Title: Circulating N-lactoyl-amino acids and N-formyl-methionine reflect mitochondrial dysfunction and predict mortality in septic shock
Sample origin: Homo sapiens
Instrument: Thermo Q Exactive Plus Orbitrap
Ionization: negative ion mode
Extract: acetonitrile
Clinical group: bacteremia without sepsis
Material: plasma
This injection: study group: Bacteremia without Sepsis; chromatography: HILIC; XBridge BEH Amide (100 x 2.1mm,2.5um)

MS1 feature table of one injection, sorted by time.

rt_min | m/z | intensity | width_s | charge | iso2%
1.46 | 134.865 | 5.6e5 | 4 | - | -
1.46 | 248.973 | 5.3e5 | 6 | - | -
1.46 | 225.070 | 5.2e5 | 5 | 2 | -
1.46 | 105.955 | 3.8e5 | 5 | - | -
1.46 | 295.228 | 3.7e5 | 6 | - | -
1.46 | 115.940 | 3.1e5 | 5 | - | -
1.46 | 158.055 | 2.7e5 | 6 | - | -
1.46 | 583.257 | 2.5e5 | 4 | - | -
1.46 | 136.863 | 2.2e5 | 4 | - | -
1.46 | 419.208 | 2.1e5 | 5 | - | -
1.46 | 223.134 | 2.0e5 | 5 | - | -
1.46 | 206.960 | 1.5e5 | 5 | - | -
1.46 | 180.957 | 1.3e5 | 5 | - | -
1.46 | 115.933 | 1.2e5 | 5 | - | -
1.46 | 480.279 | 1.2e5 | 5 | - | -
1.46 | 319.228 | 1.2e5 | 5 | - | -
1.46 | 162.903 | 1.0e5 | 5 | - | -
1.46 | 242.985 | 1.0e5 | 11 | - | -
1.46 | 535.235 | 8.2e4 | 6 | - | -
1.46 | 321.244 | 7.9e4 | 5 | - | -
1.46 | 174.056 | 7.8e4 | 12 | - | -
1.46 | 220.887 | 6.1e4 | 7 | - | -
1.48 | 214.833 | 6.1e5 | 5 | - | -
1.48 | 185.155 | 6.0e5 | 5 | - | -
1.48 | 212.835 | 5.7e5 | 5 | - | -
1.48 | 87.045 | 4.6e5 | 12 | - | -
1.48 | 212.075 | 3.5e5 | 115 | - | -
1.48 | 159.869 | 3.3e5 | 4 | - | -
1.48 | 269.212 | 3.3e5 | 8 | 1 | -
1.48 | 232.059 | 3.0e5 | 5 | - | -
1.48 | 293.212 | 2.9e5 | 6 | - | -
1.48 | 291.125 | 2.5e5 | 5 | - | -
1.48 | 329.176 | 1.9e5 | 5 | - | -
1.48 | 86.025 | 1.7e5 | 114 | - | -
1.48 | 890.593 | 1.5e5 | 5 | - | -
1.48 | 850.599 | 1.4e5 | 5 | - | -
1.48 | 283.155 | 1.4e5 | 5 | - | -
1.48 | 311.223 | 1.4e5 | 12 | - | -
1.48 | 176.072 | 1.2e5 | 7 | - | -
1.48 | 234.976 | 1.1e5 | 87 | - | -
1.48 | 163.941 | 1.0e5 | 5 | - | -
1.48 | 876.613 | 7.9e4 | 5 | - | -
1.48 | 549.453 | 5.1e4 | 5 | - | -
1.49 | 132.929 | 5.9e5 | 8 | - | -
1.49 | 271.228 | 5.2e5 | 8 | 1 | -
1.49 | 127.897 | 5.1e5 | 7 | - | -
1.49 | 260.024 | 4.2e5 | 8 | - | -
1.49 | 205.123 | 4.0e5 | 6 | - | -
1.49 | 892.608 | 3.4e5 | 6 | 1 | -
1.49 | 852.614 | 2.9e5 | 6 | 1 | -
1.49 | 159.118 | 2.8e5 | 6 | - | -
1.49 | 243.197 | 2.0e5 | 11 | - | -
1.49 | 847.560 | 1.9e5 | 5 | - | -
1.49 | 267.197 | 1.9e5 | 7 | - | -
1.49 | 181.135 | 1.4e5 | 5 | - | -
1.49 | 575.469 | 1.3e5 | 8 | - | -
1.49 | 211.046 | 1.3e5 | 5 | - | -
1.49 | 287.223 | 1.2e5 | 9 | - | -
1.49 | 312.255 | 9.5e4 | 5 | - | -
1.49 | 269.140 | 9.4e4 | 5 | - | -
1.49 | 239.060 | 9.3e4 | 13 | - | -
1.49 | 196.025 | 8.1e4 | 8 | - | -
1.49 | 209.155 | 7.8e4 | 6 | - | -
1.49 | 171.958 | 7.2e4 | 7 | - | -
1.49 | 227.165 | 7.1e4 | 9 | - | -
1.49 | 148.924 | 5.7e4 | 11 | - | -
1.49 | 338.270 | 5.7e4 | 5 | - | -
1.49 | 371.259 | 5.1e4 | 5 | - | -
1.49 | 233.155 | 3.4e4 | 114 | - | -
1.51 | 221.155 | 6.2e5 | 7 | 1 | -
1.51 | 241.181 | 3.9e5 | 9 | - | -
1.51 | 309.171 | 3.2e5 | 7 | 1 | -
1.51 | 209.118 | 2.6e5 | 7 | - | -
1.51 | 220.147 | 2.5e5 | 6 | - | -
1.51 | 838.561 | 2.4e5 | 6 | 1 | -
1.51 | 826.597 | 2.4e5 | 6 | 1 | 29
1.51 | 378.192 | 2.0e5 | 5 | - | -
1.51 | 573.453 | 1.8e5 | 8 | 1 | -
1.51 | 146.926 | 1.5e5 | 8 | - | -
1.51 | 851.596 | 1.5e5 | 7 | - | -
1.51 | 257.046 | 1.5e5 | 7 | - | -
1.51 | 162.020 | 1.5e5 | 8 | - | -
1.51 | 473.364 | 1.4e5 | 7 | - | -
1.51 | 93.401 | 1.2e5 | 5 | - | -
1.51 | 93.035 | 1.2e5 | 7 | - | -
1.51 | 331.192 | 1.0e5 | 5 | - | -
1.51 | 854.589 | 8.2e4 | 5 | - | -
1.51 | 849.577 | 8.2e4 | 7 | - | -
1.51 | 577.484 | 6.6e4 | 8 | - | -
1.51 | 265.181 | 6.3e4 | 9 | - | -
1.51 | 229.181 | 6.3e4 | 11 | - | -
1.53 | 774.545 | 5.1e5 | 5 | 1 | -
1.53 | 163.077 | 4.0e5 | 9 | 1 | -
1.53 | 239.165 | 4.0e5 | 7 | 1 | -
1.53 | 135.056 | 4.0e5 | 9 | - | -
1.53 | 445.333 | 4.0e5 | 6 | 1 | -
1.53 | 823.562 | 4.0e5 | 7 | - | -
1.53 | 790.537 | 3.4e5 | 5 | 1 | -
1.53 | 772.529 | 3.0e5 | 6 | 1 | -
1.53 | 373.275 | 2.9e5 | 7 | 1 | -
1.53 | 414.302 | 2.6e5 | 6 | 1 | -
1.53 | 593.479 | 2.6e5 | 8 | 1 | -
1.53 | 825.580 | 2.3e5 | 8 | - | -
1.53 | 173.072 | 2.0e5 | 12 | - | -
1.53 | 191.108 | 1.8e5 | 13 | - | -
1.53 | 591.464 | 1.5e5 | 6 | 1 | -
1.53 | 595.495 | 1.1e5 | 8 | - | -
1.53 | 149.048 | 1.1e5 | 6 | - | -
1.53 | 165.067 | 8.2e4 | 5 | - | -
1.53 | 207.103 | 7.9e4 | 6 | - | -
1.53 | 778.575 | 7.7e4 | 5 | - | -
1.53 | 371.317 | 7.3e4 | 5 | - | -
1.53 | 195.033 | 6.2e4 | 7 | - | -
1.53 | 347.259 | 5.2e4 | 8 | - | -
1.53 | 383.317 | 4.1e4 | 6 | - | -
1.53 | 152.986 | 4.0e4 | 5 | - | -
1.55 | 119.035 | 4.9e5 | 21 | - | -
1.55 | 429.301 | 4.0e5 | 6 | - | -
1.55 | 284.223 | 3.5e5 | 6 | - | -
1.55 | 155.071 | 3.5e5 | 9 | - | -
1.55 | 225.008 | 2.3e5 | 6 | - | -
1.55 | 342.265 | 2.1e5 | 5 | - | -
1.55 | 814.561 | 2.0e5 | 5 | 1 | -
1.55 | 726.545 | 1.9e5 | 5 | - | -
1.55 | 412.286 | 1.8e5 | 5 | - | -
1.55 | 698.514 | 1.7e5 | 6 | - | -
1.55 | 147.118 | 1.6e5 | 7 | - | -
1.55 | 830.591 | 1.3e5 | 6 | 1 | -
1.55 | 107.038 | 1.2e5 | 9 | - | -
1.55 | 171.012 | 1.2e5 | 6 | - | -
1.55 | 162.056 | 1.1e5 | 6 | - | -
1.55 | 90.845 | 9.3e4 | 6 | - | -
1.55 | 181.123 | 8.1e4 | 5 | - | -
1.55 | 802.565 | 7.5e4 | 5 | - | -
1.55 | 517.390 | 7.4e4 | 6 | - | -
1.55 | 257.213 | 6.9e4 | 9 | - | -
1.55 | 443.317 | 6.9e4 | 6 | - | -
1.55 | 519.406 | 5.8e4 | 6 | - | -
1.55 | 298.120 | 5.6e4 | 17 | - | -
1.55 | 433.333 | 4.9e4 | 6 | - | -
1.55 | 122.025 | 4.4e4 | 74 | - | -
1.55 | 90.958 | 4.0e4 | 7 | - | -
1.57 | 180.103 | 6.7e5 | 5 | - | -
1.57 | 246.075 | 6.0e5 | 6 | 2 | -
1.57 | 714.509 | 4.1e5 | 4 | 1 | -
1.57 | 742.540 | 3.5e5 | 5 | 1 | -
1.57 | 167.020 | 2.2e5 | 5 | - | -
1.57 | 219.066 | 8.6e4 | 8 | - | -
1.57 | 804.576 | 5.0e4 | 7 | - | -
1.57 | 99.046 | 3.3e4 | 12 | - | -
1.59 | 215.165 | 4.8e5 | 6 | 1 | -
1.59 | 223.061 | 2.6e5 | 5 | - | -
1.59 | 187.040 | 2.6e5 | 4 | - | -
1.59 | 167.035 | 1.8e5 | 5 | - | -
1.59 | 195.103 | 1.6e5 | 6 | - | -
1.59 | 537.417 | 1.5e5 | 5 | - | -
1.59 | 455.248 | 1.4e5 | 6 | - | -
1.59 | 227.997 | 1.3e5 | 7 | - | -
1.59 | 315.254 | 1.1e5 | 7 | - | -
1.59 | 387.185 | 8.7e4 | 7 | - | -
1.59 | 217.062 | 8.2e4 | 11 | - | -
1.59 | 489.359 | 6.1e4 | 6 | - | -
1.59 | 120.046 | 5.9e4 | 5 | - | -
1.59 | 255.114 | 5.9e4 | 15 | - | -
1.59 | 177.092 | 5.3e4 | 5 | - | -
1.59 | 369.301 | 5.2e4 | 6 | - | -
1.59 | 343.286 | 4.8e4 | 7 | - | -
1.59 | 286.622 | 4.8e4 | 5 | - | -
1.59 | 203.997 | 4.7e4 | 6 | - | -
1.59 | 111.009 | 3.1e4 | 11 | - | -
1.61 | 221.082 | 5.8e5 | 5 | - | -
1.61 | 201.150 | 5.0e5 | 5 | - | -
1.61 | 509.289 | 4.2e5 | 4 | - | -
1.61 | 183.103 | 3.7e5 | 7 | 1 | -
1.61 | 151.040 | 3.5e5 | 5 | - | -
1.61 | 430.296 | 3.0e5 | 4 | - | -
1.61 | 281.620 | 3.0e5 | 4 | 2 | -
1.61 | 189.096 | 2.8e5 | 4 | - | -
1.61 | 253.145 | 2.6e5 | 4 | - | -
1.61 | 211.134 | 2.5e5 | 7 | - | -
1.61 | 155.108 | 2.4e5 | 6 | - | -
1.61 | 121.102 | 2.2e5 | 5 | - | -
1.61 | 507.273 | 2.2e5 | 4 | - | -
1.61 | 173.118 | 2.1e5 | 9 | - | -
1.61 | 857.519 | 2.0e5 | 4 | - | -
1.61 | 431.317 | 1.9e5 | 13 | - | -
1.61 | 199.134 | 1.9e5 | 5 | - | -
1.61 | 861.551 | 1.8e5 | 5 | - | -
1.61 | 496.274 | 1.6e5 | 4 | - | -
1.61 | 128.035 | 1.6e5 | 12 | - | -
1.61 | 153.103 | 1.4e5 | 5 | - | -
1.61 | 313.239 | 1.4e5 | 6 | - | -
1.61 | 233.067 | 1.3e5 | 6 | - | -
1.61 | 247.155 | 1.3e5 | 5 | - | -
1.61 | 562.252 | 1.3e5 | 6 | - | -
1.61 | 205.051 | 1.2e5 | 5 | - | -
1.61 | 91.056 | 1.1e5 | 4 | - | -
1.61 | 327.218 | 8.9e4 | 5 | - | -
1.61 | 267.091 | 7.8e4 | 26 | - | -
1.61 | 82.954 | 7.3e4 | 6 | - | -
